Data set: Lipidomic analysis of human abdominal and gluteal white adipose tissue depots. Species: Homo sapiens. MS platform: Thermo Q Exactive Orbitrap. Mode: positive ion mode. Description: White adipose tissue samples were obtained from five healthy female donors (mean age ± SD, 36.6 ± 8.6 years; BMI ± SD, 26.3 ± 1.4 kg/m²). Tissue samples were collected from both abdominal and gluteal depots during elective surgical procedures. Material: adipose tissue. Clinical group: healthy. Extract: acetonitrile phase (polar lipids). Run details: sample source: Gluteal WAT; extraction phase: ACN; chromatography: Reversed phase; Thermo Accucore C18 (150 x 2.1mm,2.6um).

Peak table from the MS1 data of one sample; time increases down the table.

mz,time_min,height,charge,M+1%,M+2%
542.8240,33.59,2.2e4,-,-,-
600.7881,33.59,1.9e4,-,-,-
657.5880,33.59,1.7e4,-,-,-
416.3021,33.59,1.7e4,-,-,-
332.2071,33.59,1.7e4,-,-,-
370.9157,33.64,2.4e4,-,-,-
594.8335,33.64,2.2e4,-,-,-
354.2496,33.64,1.7e4,-,-,-
486.8088,33.68,3.6e4,-,-,-
348.9330,33.68,3.6e4,-,-,-
684.7540,33.68,2.7e4,-,-,-
440.8111,33.68,2.4e4,-,-,-
445.9611,33.68,2.3e4,-,-,-
447.7845,33.68,2.3e4,-,-,-
616.7671,33.68,2.2e4,-,-,-
306.8725,33.68,2.2e4,-,-,-
335.0334,33.68,2.0e4,-,-,-
433.8980,33.68,1.9e4,-,-,-
368.2651,33.68,1.7e4,-,-,-
399.3480,33.68,1.7e4,-,-,-
278.8536,33.68,1.6e4,-,-,-
385.9035,33.73,3.7e4,-,-,-
610.8106,33.73,3.1e4,-,-,-
752.6741,33.73,2.7e4,-,-,-
500.3963,33.73,1.6e4,-,-,-
430.8748,33.78,3.1e4,-,-,-
347.8996,33.78,2.6e4,-,-,-
292.9864,33.78,2.3e4,-,-,-
275.2782,33.78,2.2e4,-,-,-
252.2043,33.78,1.9e4,-,-,-
460.3283,33.78,1.8e4,-,-,-
296.8747,33.78,1.5e4,-,-,-
746.7844,33.82,2.1e4,-,-,-
317.9062,33.82,1.8e4,-,-,-
571.7865,33.87,2.0e4,-,-,-
496.8237,33.91,2.6e4,-,-,-
374.2546,33.91,2.1e4,-,-,-
314.2333,33.91,2.1e4,-,-,-
286.2020,33.96,2.3e4,-,-,-
262.1657,33.96,2.0e4,-,-,-
446.8287,33.96,1.9e4,-,-,-
752.8740,34.01,2.5e4,-,-,-
600.8840,34.01,2.3e4,-,-,-
540.9098,34.01,2.0e4,-,-,-
432.2391,34.01,1.7e4,-,-,-
652.5804,34.05,2.3e4,-,-,-
359.9535,34.05,2.1e4,-,-,-
818.5761,34.05,2.1e4,-,-,-
272.8768,34.10,2.4e4,-,-,-
696.4399,34.10,2.3e4,-,-,-
633.8172,34.10,2.3e4,-,-,-
448.3647,34.14,2.0e4,-,-,-
514.4121,34.14,1.6e4,-,-,-
391.9201,34.19,2.1e4,-,-,-
270.2435,34.19,2.0e4,-,-,-
329.2331,34.19,1.9e4,-,-,-
552.3958,34.19,1.7e4,-,-,-
623.2304,34.23,2.4e4,-,-,-
329.2804,34.23,2.0e4,-,-,-
318.2282,34.23,1.9e4,-,-,-
475.3115,34.23,1.9e4,-,-,-
298.2020,34.23,1.8e4,-,-,-
433.8980,34.32,2.3e4,-,-,-
758.7583,34.32,2.0e4,-,-,-
358.2596,34.37,2.2e4,-,-,-
527.8694,34.37,2.1e4,-,-,-
421.2915,34.37,1.8e4,-,-,-
678.7981,34.41,2.7e4,-,-,-
314.1969,34.41,2.1e4,-,-,-
308.2076,34.41,2.0e4,-,-,-
341.8622,34.46,1.7e4,-,-,-
280.2127,34.46,1.7e4,-,-,-
674.4120,34.50,1.7e4,-,-,-
622.8957,34.55,2.7e4,-,-,-
652.2461,34.55,2.2e4,-,-,-
642.5319,34.59,2.0e4,-,-,-
500.3964,34.59,1.8e4,-,-,-
337.2362,34.59,1.7e4,-,-,-
644.9081,34.64,2.9e4,-,-,-
474.3438,34.64,2.2e4,-,-,-
342.8610,34.64,1.8e4,-,-,-
818.5762,34.73,1.8e4,-,-,-
462.3309,34.81,1.9e4,-,-,-
